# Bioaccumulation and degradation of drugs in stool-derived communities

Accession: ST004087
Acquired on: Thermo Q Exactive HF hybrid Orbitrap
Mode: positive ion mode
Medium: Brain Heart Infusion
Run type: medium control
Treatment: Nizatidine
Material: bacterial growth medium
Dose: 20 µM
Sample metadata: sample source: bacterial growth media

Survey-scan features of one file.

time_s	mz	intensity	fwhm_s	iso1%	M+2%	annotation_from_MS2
129	116.0821	1.2e7	2	-	-	C4H10N3O+
129	146.1176	1.0e7	2	6	-	C7H16NO2+
129	328.2232	1.0e7	8	17	-
130	229.0972	5.0e6	2	15	-	C13H13N2O2+
130	491.2868	4.0e7	3	27	5
130	439.2918	2.0e7	5	26	4	C22H39N4O5+
130	231.1127	1.4e7	2	16	-
130	725.3988	5.1e6	2	34	-
131	316.2232	5.5e6	3	14	-	C15H30N3O4+
131	195.1130	4.9e6	6	17	-	C10H15N2O2+
131	242.1864	5.4e7	3	12	-	C12H24N3O2+
131	362.2081	5.5e6	3	22	-
132	152.0568	1.3e8	2	5	-	C5H6N5O+
132	397.2085	6.3e7	2	19	3	C18H29N4O6+
132	558.3291	2.1e7	2	32	7
132	627.3725	7.6e6	2	34	-
132	382.2200	6.9e6	2	14	-
132	231.1704	1.2e8	4	12	1	C11H23N2O3+
132	304.1769	3.3e7	2	14	1
132	288.1490	1.2e7	2	11	4
132	304.1661	4.9e6	2	17	-
133	265.1549	1.3e7	2	15	-	Valylphenylalanine, C14H20N2O3 [M+H]+
133	530.2980	4.6e7	2	32	5	C27H40N5O6+
134	300.1556	1.1e7	3	13	-	C13H22N3O5+
134	256.1769	2.4e7	2	11	-	C11H22N5O2+
134	212.1031	2.3e7	2	10	-	C9H14N3O3+
134	301.1297	1.1e7	2	15	-	C15H17N4O3+
135	192.0868	5.1e7	3	7	1	C7H14NO5+
135	295.1653	6.1e6	2	19	-	C15H23N2O4+
135	266.5865	5.9e6	2	22	-
135	393.2234	9.4e6	4	17	3	C17H33N2O8+
135	217.0972	7.4e6	2	13	7
135	263.1426	7.2e6	4	13	-
136	254.1612	1.1e9	2	12	1
136	255.1586	1.2e7	2	-	-
136	63.5396	1.2e7	2	-	-
136	195.1130	1.0e7	2	12	-	C10H15N2O2+
136	63.5407	8.1e6	2	-	-
136	209.1035	1.2e8	2	10	1	C9H13N4O2+
136	276.1709	1.2e7	2	16	-	C15H22N3O2+
136	129.1024	2.5e7	1	6	-
136	328.2233	2.5e7	4	16	-
137	120.0810	3.8e8	1	8	-	C8H10N+
137	385.2448	1.2e8	2	19	3	C18H33N4O5+
137	423.2006	6.7e7	2	20	6
137	121.0843	3.2e7	2	3	-
137	243.0532	2.6e7	2	-	-
137	366.1792	1.4e7	3	17	-
137	247.0593	9.8e6	2	-	-
137	461.2430	6.5e6	3	22	-
137	205.0973	2.4e8	2	11	1
137	188.0707	1.0e8	2	12	-
137	103.0546	2.8e7	2	8	-
137	461.1566	1.1e7	2	18	-
137	118.0654	9.4e6	3	11	15
137	131.0493	8.4e6	2	9	-	C9H7O+
138	166.0863	1.4e9	2	10	-	Phenylalanine, C9H11NO2 [M+H]+
138	281.0090	1.5e7	2	12	15
138	149.0598	6.6e6	2	-	-
138	167.0833	5.7e6	2	-	-
138	107.0494	5.5e6	2	-	-
138	241.9981	8.2e7	2	10	14
138	86.0966	1.3e7	2	-	-
138	445.0329	8.8e6	2	-	-
138	293.1608	7.4e6	2	19	-
138	122.9247	1.7e7	2	-	-
138	228.1707	1.6e7	2	12	-	C11H22N3O2+
138	292.1171	1.1e7	2	8	-
138	325.9595	5.5e6	2	-	-
139	208.0138	5.8e7	2	7	15
139	291.9751	7.7e6	2	-	-
140	132.1020	1.9e9	2	0	-
140	86.0969	3.6e8	2	5	-
140	133.1054	1.2e8	2	5	-
140	263.1391	7.8e6	3	16	-
140	226.1550	1.2e8	2	12	-	C11H20N3O2+
141	320.1719	1.0e7	2	17	-	C15H22N5O3+
142	229.1547	1.9e8	2	12	1
142	267.1106	1.5e7	2	11	7
142	340.1634	5.7e6	2	15	-	C14H27KN3O4+
142	86.0968	3.4e8	2	6	-
142	195.0877	1.8e7	2	9	-	C8H11N4O2+
142	132.1063	8.6e6	2	-	-
142	212.1030	6.9e6	2	-	-	C9H14N3O3+
142	132.1302	6.7e6	2	-	-
142	302.2075	6.7e6	2	13	-
142	207.1419	6.2e6	2	-	-
142	322.1762	4.9e6	2	-	-
143	148.0968	1.6e7	2	7	-	C6H14NO3+
143	322.0549	1.4e7	2	-	-	C10H13KN5O5+
143	69.0704	1.1e7	2	-	-
143	86.0969	2.8e8	2	7	-
143	284.0990	1.6e7	2	-	-	C10H14N5O5+
143	343.2341	5.3e6	1	-	-
143	329.1820	4.9e6	1	-	-
144	156.0422	4.3e7	3	5	7
144	273.1211	3.5e7	2	9	9
144	176.1394	1.0e7	3	-	-
144	118.0864	5.2e9	3	4	-
144	235.1653	3.6e8	2	10	1
144	119.0898	2.9e8	2	2	-
144	352.2443	1.1e7	2	-	-
144	117.7279	6.0e6	2	-	-
144	462.3036	4.9e6	2	-	-
145	345.2245	2.6e7	2	11	-
145	115.0868	7.4e7	2	5	-	C5H11N2O+
145	228.1455	2.0e7	3	-	-
145	693.4295	5.5e6	3	34	-
145	288.1918	3.3e7	2	13	-	C13H26N3O4+
145	62.0606	5.1e6	2	-	-
146	150.0583	3.2e8	1	9	7	Methionine, C5H11NO2S [M+H]+
146	576.3505	4.9e7	2	33	6	C28H46N7O6+
146	217.1547	3.4e7	2	12	-
146	730.3593	2.7e7	2	42	10	C35H52N7O8S+
146	562.2905	1.2e7	2	31	-	C24H44N5O8S+
146	208.1809	5.1e6	2	-	-	C12H22N3+
146	838.4458	1.2e7	2	55	15
147	133.0319	8.9e7	2	6	5	C5H9O2S+
147	104.0532	2.7e7	2	4	5	C4H10NS+
147	158.1086	1.2e7	2	6	5
147	239.1139	7.9e6	2	10	-	C10H15N4O3+
147	385.2447	6.5e6	3	18	-
147	279.1340	5.9e6	3	-	-	tyrosyl-proline, C14H18N2O4 [M+H]+
147	213.1233	5.4e6	3	13	-	C10H17N2O3+
147	102.0553	5.0e6	2	-	-
147	237.1234	1.3e7	2	14	-	C12H17N2O3+
148	138.0550	3.4e7	2	6	-	C7H8NO2+
148	758.4087	1.7e7	3	45	11	C37H56N7O10+
148	332.2181	7.9e6	3	17	-
148	690.3591	7.6e6	3	40	12
148	652.4032	9.8e7	2	35	7
148	144.1020	4.4e7	2	7	-	C7H14NO2+
148	281.1497	5.3e6	2	15	-
149	146.0925	5.1e7	2	6	-
149	247.1112	1.2e7	2	10	5
149	223.1078	9.0e6	2	10	-
149	330.0599	6.3e6	2	11	-
149	659.3400	5.0e6	2	34	7
149	411.2603	4.9e6	3	25	-
149	215.1391	3.6e7	2	11	1	C10H19N2O3+
149	203.1392	2.7e7	2	10	-	C9H19N2O3+
149	674.3850	2.0e7	2	35	7
150	200.1394	3.3e7	2	10	-	C9H18N3O2+
150	140.0683	6.0e6	2	-	-
150	72.0813	1.5e7	1	-	-
151	182.0813	8.6e6	3	9	-	C9H12NO3+
151	226.9515	1.1e8	3	3	1
151	162.0502	8.3e7	2	5	-
151	90.9770	5.2e7	2	1	-
151	214.1299	3.2e7	2	8	-	C8H16N5O2+
151	158.9642	2.7e7	3	2	1
151	298.0252	2.2e7	2	8	2
151	362.9265	1.5e7	3	5	2
151	64.0163	1.3e7	2	3	-
151	294.9391	1.3e7	3	6	2
151	230.0377	9.6e6	2	6	-
151	430.9140	8.8e6	3	7	-
151	226.0451	7.4e6	2	9	-
151	366.0126	6.4e6	2	10	-
152	118.0865	2.3e8	3	6	-
152	90.9770	5.3e7	3	1	-
152	72.0813	4.5e7	3	4	-
152	64.0163	1.3e7	2	3	-
152	119.0898	1.1e7	3	2	-
153	158.0925	1.1e7	3	5	-	C6H12N3O2+
153	242.0013	6.8e6	3	5	-
153	258.1563	6.1e6	4	10	-	C10H20N5O3+
153	309.9887	6.0e6	2	7	-
153	233.0874	5.5e6	3	12	-
153	160.0346	2.1e7	2	5	-
153	174.0139	1.8e7	3	5	-
153	477.1961	5.3e6	3	22	-	C20H30N4NaO8+
153	162.1126	8.1e7	3	7	-	C7H16NO3+
153	189.1235	3.2e7	3	9	-
153	70.0657	1.2e7	2	4	-
153	86.0969	9.1e6	3	-	-
153	233.1497	7.4e6	3	11	-
153	211.1054	6.8e6	3	9	-
154	116.0708	3.7e8	2	0	-
154	87.0445	3.3e7	3	4	-
154	117.0742	2.0e7	3	3	-
154	130.0864	1.6e7	3	7	-
154	72.0813	1.6e7	2	-	-
154	455.2137	1.1e7	3	26	-	C20H31N4O8+
154	165.1314	7.0e6	3	8	-
154	104.0709	1.7e8	3	0	-	C4H10NO2+
154	86.0605	2.9e7	3	5	-	C4H8NO+
154	508.2520	8.4e6	3	26	-	C22H34N7O7+
154	105.0743	7.3e6	3	10	-
155	70.0657	1.3e7	2	4	-
155	203.0527	1.2e7	2	6	-
155	241.1160	9.9e6	2	11	-
155	308.1583	8.8e6	2	15	-	C13H23N3NaO4+
155	286.1763	6.1e6	3	14	-
155	604.2977	5.4e6	3	38	-
155	409.2060	9.9e6	2	-	-	C17H30N4NaO6+
155	373.2812	5.0e6	2	23	-
156	294.1548	9.9e6	3	14	-
156	464.2485	9.5e6	2	21	-	C20H35N5NaO6+
156	266.1249	9.3e6	2	12	44	C11H16N5O3+
